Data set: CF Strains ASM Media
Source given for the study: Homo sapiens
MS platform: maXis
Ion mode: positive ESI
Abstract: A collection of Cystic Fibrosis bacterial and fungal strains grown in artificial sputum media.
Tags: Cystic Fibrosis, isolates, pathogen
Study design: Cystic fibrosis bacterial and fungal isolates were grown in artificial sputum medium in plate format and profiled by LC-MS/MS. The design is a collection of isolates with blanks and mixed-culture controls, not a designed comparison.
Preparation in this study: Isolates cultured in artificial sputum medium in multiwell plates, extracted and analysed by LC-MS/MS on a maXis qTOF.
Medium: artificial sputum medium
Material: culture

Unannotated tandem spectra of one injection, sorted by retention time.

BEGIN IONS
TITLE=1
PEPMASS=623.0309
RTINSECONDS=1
540.005 100
623.031 92
477.991 38
475.992 29
558.014 27
393.969 19
331.954 18
413.977 16
455.986 14
415.975 13
274.933 10
353.953 10
287.944 10
478.988 9
541.006 7
476.999 7
416.946 6
292.925 6
168.005 6
269.935 6
288.983 6
228.968 5
END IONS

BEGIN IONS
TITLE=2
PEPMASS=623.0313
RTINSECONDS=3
623.032 100
540.005 82
558.017 42
477.986 31
475.992 30
455.985 23
393.974 23
413.975 16
331.951 15
415.974 14
351.960 13
541.003 11
457.981 8
349.962 8
292.920 8
353.963 8
559.012 8
254.927 7
309.945 7
370.950 7
371.991 7
245.934 7
END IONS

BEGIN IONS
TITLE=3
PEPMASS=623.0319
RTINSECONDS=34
623.033 100
540.005 94
477.988 34
558.015 28
475.993 24
455.986 18
541.009 18
393.968 14
413.979 12
125.992 10
287.945 10
415.971 10
309.945 8
331.957 8
311.943 7
457.978 7
373.965 7
229.924 6
329.954 6
351.957 6
435.985 6
291.941 6
END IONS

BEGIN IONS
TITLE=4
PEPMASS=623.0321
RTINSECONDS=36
540.005 100
623.032 95
477.985 45
558.016 33
475.990 33
455.989 24
353.955 19
393.970 18
413.975 16
541.006 15
331.952 14
291.934 13
289.939 12
290.924 10
415.970 9
351.959 8
457.985 7
125.989 7
478.047 6
478.992 6
212.917 6
233.006 5
END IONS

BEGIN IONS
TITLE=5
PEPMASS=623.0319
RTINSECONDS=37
623.031 100
540.006 91
558.014 40
477.986 39
393.967 22
413.975 20
475.993 18
125.987 17
415.968 14
541.007 13
455.986 12
289.942 12
331.954 12
559.019 10
290.920 8
270.980 7
291.938 7
353.959 6
266.924 6
542.009 6
351.961 6
311.940 5
END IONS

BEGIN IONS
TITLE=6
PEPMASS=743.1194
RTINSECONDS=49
622.031 100
122.095 30
105.068 21
623.030 19
514.258 8
506.162 7
148.188 7
434.089 7
540.002 7
123.100 7
129.102 6
268.121 6
239.081 6
432.237 6
485.165 5
470.217 4
622.158 4
431.181 4
497.254 4
END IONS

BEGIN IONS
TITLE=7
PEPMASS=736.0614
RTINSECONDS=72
644.013 100
115.036 21
435.020 16
550.031 16
645.006 16
573.989 16
478.926 15
376.892 15
622.035 14
595.141 13
646.017 11
157.000 11
494.826 11
513.073 10
482.841 10
601.179 9
432.920 8
588.997 8
621.374 8
732.383 8
648.517 7
644.160 7
END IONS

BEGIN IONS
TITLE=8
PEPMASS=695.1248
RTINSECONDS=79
622.027 100
623.035 18
558.022 14
658.961 13
621.943 11
342.782 9
150.042 9
542.842 9
466.865 9
524.833 9
540.011 9
624.792 9
262.983 8
332.155 8
392.995 8
588.722 8
374.949 8
330.838 8
369.071 8
375.800 7
447.034 6
577.824 5
END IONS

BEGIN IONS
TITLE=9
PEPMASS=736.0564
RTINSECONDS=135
644.012 100
645.019 15
337.985 14
305.209 13
545.868 12
392.948 12
452.908 12
140.064 12
642.989 11
115.035 11
534.036 11
550.824 10
534.946 10
547.107 10
404.919 9
530.848 9
513.424 9
645.109 9
567.009 8
464.073 8
512.870 8
646.043 8
END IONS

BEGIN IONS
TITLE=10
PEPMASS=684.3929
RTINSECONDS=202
230.113 100
356.219 50
243.135 44
215.141 28
86.093 22
329.180 20
427.292 17
455.282 17
622.032 16
667.270 15
127.087 14
328.215 14
570.983 13
275.105 13
136.080 13
277.064 13
163.192 12
244.133 12
293.181 12
133.053 12
184.103 12
212.098 12
END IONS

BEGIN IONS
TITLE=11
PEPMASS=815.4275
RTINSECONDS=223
530.281 100
284.158 28
383.230 28
531.285 26
204.096 24
334.166 20
815.426 19
715.838 19
454.290 18
220.123 16
623.858 16
148.053 16
608.174 16
570.294 15
636.810 15
335.136 15
401.211 15
286.152 14
633.148 14
532.299 14
285.166 14
309.859 14
END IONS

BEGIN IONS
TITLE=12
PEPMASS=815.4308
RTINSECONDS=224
530.279 100
531.281 46
197.128 31
286.153 31
284.161 23
169.134 22
148.059 19
287.153 17
334.157 17
365.216 15
186.087 14
532.278 14
512.276 12
159.122 12
472.241 12
483.288 12
815.428 11
383.212 11
300.152 11
534.767 11
149.070 11
134.042 11
END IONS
